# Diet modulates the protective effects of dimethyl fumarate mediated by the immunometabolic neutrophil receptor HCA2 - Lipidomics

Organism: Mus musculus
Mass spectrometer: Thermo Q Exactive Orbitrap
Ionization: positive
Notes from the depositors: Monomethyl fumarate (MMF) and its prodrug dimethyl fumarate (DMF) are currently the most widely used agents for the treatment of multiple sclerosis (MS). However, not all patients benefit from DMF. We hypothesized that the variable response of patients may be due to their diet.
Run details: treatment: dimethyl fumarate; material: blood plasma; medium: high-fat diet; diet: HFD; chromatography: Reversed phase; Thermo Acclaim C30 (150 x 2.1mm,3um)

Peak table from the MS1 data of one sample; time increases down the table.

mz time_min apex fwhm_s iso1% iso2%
1957.933 10.67 2.2e6 14 - -
1946.935 10.67 1.5e6 14 - -
1480.887 10.72 7.6e6 10 79 -
1187.865 10.72 4.4e6 9 - -
1569.664 10.72 2.9e6 13 - -
2352.735 10.72 2.2e6 16 - -
1973.445 10.72 1.4e6 16 - -
1606.178 10.77 5.4e6 29 119 -
1608.191 10.77 4.6e6 10 - -
1497.913 10.77 3.4e6 13 - -
706.575 10.77 1.9e6 17 - -
2024.982 10.84 9.8e6 17 179 -
2418.790 10.84 6.0e6 11 - -
810.726 10.84 5.7e6 14 - -
1604.205 10.84 5.5e6 14 118 -
810.748 10.84 5.3e6 17 - -
2419.281 10.84 4.8e6 11 - -
603.535 10.84 4.3e6 17 - -
2014.491 10.84 4.1e6 14 - -
1612.143 10.84 2.8e6 28 106 46
2450.765 10.84 2.6e6 14 - -
2450.270 10.84 2.5e6 11 - -
405.042 10.84 2.4e6 14 - -
1636.162 10.84 2.0e6 17 127 -
2421.760 10.84 1.5e6 34 - -
2436.764 10.84 1.4e6 17 - -
1631.183 10.89 9.8e6 20 192 -
1649.149 10.89 6.7e6 28 - -
757.625 10.89 5.5e6 17 58 -
2052.955 10.89 5.0e6 10 - -
2858.071 10.89 4.9e6 14 - -
2433.789 10.89 4.7e6 14 - -
2013.994 10.89 4.5e6 14 50 -
2846.574 10.89 4.4e6 14 84 -
2053.458 10.89 3.7e6 13 - -
2465.771 10.89 3.3e6 17 - -
821.589 10.89 3.3e6 17 87 -
2445.780 10.89 3.1e6 14 - -
1602.145 10.89 3.0e6 17 98 -
2835.077 10.89 2.9e6 14 178 -
1649.660 10.89 2.8e6 13 - -
2457.765 10.89 2.6e6 13 - -
2439.775 10.89 2.4e6 17 154 -
405.293 10.89 2.2e6 14 - -
2044.460 10.89 1.7e6 17 141 -
732.590 10.89 1.5e6 13 - -
1226.888 10.96 9.5e6 17 79 -
2046.973 10.96 7.3e6 17 233 -
2081.970 10.96 5.3e6 10 - -
2857.563 10.96 5.2e6 14 101 -
900.567 11.01 5.9e6 17 52 -
848.554 11.01 2.8e6 17 70 -
2034.972 11.01 2.4e6 20 175 -
1619.683 11.06 1.0e7 9 - -
796.618 11.06 6.5e6 32 47 -
2012.980 11.06 6.3e6 12 - -
748.588 11.06 4.5e6 17 - -
1213.376 11.06 4.4e6 14 146 -
718.536 11.06 2.5e6 12 - -
634.540 11.10 9.4e6 11 - -
1546.178 11.10 8.8e6 20 106 49
2405.274 11.10 7.1e6 15 91 34
1607.181 11.10 6.8e6 17 91 -
1607.681 11.10 5.6e6 11 110 -
599.503 11.10 5.5e6 11 - -
2403.764 11.10 5.3e6 11 202 -
617.514 11.10 4.4e6 11 - -
1998.979 11.10 3.0e6 20 252 -
1203.887 11.10 2.8e6 20 - -
1622.652 11.10 2.2e6 23 - -
2002.991 11.10 2.0e6 32 - -
1582.177 11.10 1.7e6 23 - -
1581.201 11.10 1.5e6 25 - -
1596.684 11.15 7.6e6 17 - -
786.742 11.15 5.9e6 14 - -
2764.086 11.15 5.6e6 12 52 -
1572.408 11.15 4.9e6 12 97 -
2786.576 11.15 4.2e6 12 - -
2391.763 11.15 3.2e6 14 279 -
782.604 11.15 2.4e6 12 - -
393.293 11.15 2.4e6 14 - -
2368.265 11.15 1.6e6 14 356 -
264.694 11.15 1.0e6 12 - -
2358.283 11.20 8.9e6 12 300 -
2371.777 11.20 8.8e6 14 - -
1583.185 11.20 7.5e6 17 243 -
1964.992 11.20 7.3e6 12 200 -
1190.391 11.20 7.1e6 17 128 -
1975.977 11.20 6.9e6 14 219 -
2773.074 11.20 6.0e6 12 145 -
2773.569 11.20 5.9e6 12 148 -
1571.981 11.20 5.0e6 14 98 -
2764.581 11.20 4.4e6 12 - -
2752.585 11.20 4.1e6 12 - -
1573.026 11.20 3.3e6 14 - -
2377.762 11.20 2.4e6 11 - -
393.043 11.20 2.3e6 14 41 -
1984.969 11.20 2.2e6 12 - -
264.527 11.20 2.1e6 12 - -
264.639 11.20 1.8e6 12 - -
2651.314 11.20 1.5e6 12 - -
269.847 11.20 1.1e6 12 - -
264.471 11.20 9.9e5 12 - -
269.918 11.20 9.9e5 12 - -
264.750 11.20 8.5e5 12 - -
1986.969 11.25 1.0e7 17 214 -
797.593 11.25 3.7e6 20 90 -
786.845 11.25 3.6e6 8 - -
2373.760 11.25 2.5e6 17 - -
2414.756 11.25 2.2e6 17 - -
1612.656 11.25 2.0e6 20 - -
264.583 11.25 1.7e6 12 - -
2017.960 11.25 1.0e6 20 - -
1201.381 11.30 9.5e6 20 166 -
2021.471 11.30 3.8e6 17 143 -
1629.169 11.30 3.3e6 23 41 30
1629.671 11.30 2.4e6 23 - -
2396.267 11.30 1.8e6 17 - -
2033.960 11.30 1.3e6 11 - -
1585.653 11.34 3.4e6 8 127 -
1979.975 11.34 2.9e6 20 - -
1991.450 11.34 2.0e6 8 - -
653.548 11.34 1.4e6 11 - -
1240.852 11.39 5.9e6 8 - -
1576.126 11.39 5.5e6 12 103 87
684.558 11.39 3.5e6 12 49 -
1662.161 11.39 3.1e6 35 130 68
790.533 11.39 2.8e6 15 52 -
1235.881 11.39 2.3e6 27 102 -
1468.890 11.39 2.1e6 12 - -
1598.658 11.39 1.8e6 11 - -
667.527 11.39 1.6e6 12 - -
2023.945 11.39 1.6e6 12 - -
1247.370 11.39 1.4e6 9 107 -
637.554 11.39 1.3e6 15 - -
769.593 11.39 7.2e5 18 - -
1566.148 11.39 5.2e5 15 - -
824.557 11.43 4.2e6 24 56 20
1475.107 11.43 2.9e6 12 86 -
809.086 11.43 2.4e6 24 - -
605.551 11.43 1.2e6 12 - -
845.650 11.43 1.2e6 12 - -
1269.870 11.43 1.1e6 12 - -
1490.871 11.43 8.4e5 12 - -
1215.386 11.43 7.7e5 12 - -
749.507 11.43 7.2e5 15 - -
728.596 11.43 4.3e5 12 - -
848.616 11.49 8.3e6 16 51 19
893.561 11.49 2.1e6 16 48 -
689.514 11.49 1.8e6 12 58 -
890.588 11.49 1.2e6 12 - -
611.541 11.49 9.9e5 16 - -
771.642 11.49 9.8e5 13 - -
831.638 11.49 9.6e5 16 - -
1303.864 11.49 8.4e5 23 - -
944.558 11.55 2.4e6 12 47 -
900.571 11.55 2.2e6 13 57 -
780.552 11.55 8.3e5 92 - -
748.586 11.60 9.5e6 17 43 12
819.605 11.60 5.4e6 31 - -
745.623 11.60 2.6e6 20 - -
740.557 11.60 2.0e6 13 - -
870.659 11.60 2.0e6 13 - -
857.649 11.60 1.8e6 13 - -
806.568 11.60 1.5e6 98 - -
758.606 11.60 1.1e6 17 - -
835.668 11.66 8.0e6 17 - -
844.618 11.66 4.9e6 13 36 28
766.536 11.66 3.3e6 17 - -
884.614 11.66 2.3e6 17 50 -
1530.146 11.66 2.1e6 10 - -
1442.874 11.66 2.0e6 13 74 -
1226.386 11.66 7.3e5 17 150 -
1644.192 11.71 9.0e6 17 106 99
1580.161 11.71 6.7e6 14 97 -
1276.404 11.71 5.0e6 13 156 -
752.560 11.71 3.6e6 14 48 -
874.571 11.71 3.3e6 23 55 -
796.585 11.71 3.1e6 26 - -
1694.709 11.71 3.0e6 13 - -
1632.226 11.71 2.6e6 17 - -
1762.198 11.71 2.6e6 13 112 77
1251.396 11.71 2.3e6 14 - -
1668.192 11.71 2.0e6 17 124 -
1660.237 11.71 1.8e6 17 59 -
1657.704 11.71 1.7e6 13 128 77
1634.239 11.71 1.5e6 20 - -
1704.196 11.71 1.5e6 13 96 -
1669.701 11.71 1.4e6 13 - -
766.573 11.71 1.3e6 26 - -
1712.183 11.71 1.2e6 20 122 -
1636.676 11.71 1.2e6 13 - -
1310.898 11.71 1.2e6 16 - -
1286.395 11.71 1.1e6 19 119 -
1646.702 11.71 1.0e6 13 - -
1558.162 11.71 9.4e5 10 - -
895.667 11.71 9.3e5 23 - -
1691.695 11.71 7.9e5 13 128 -
1319.888 11.71 6.8e5 19 - -
2075.485 11.71 6.0e5 13 171 -
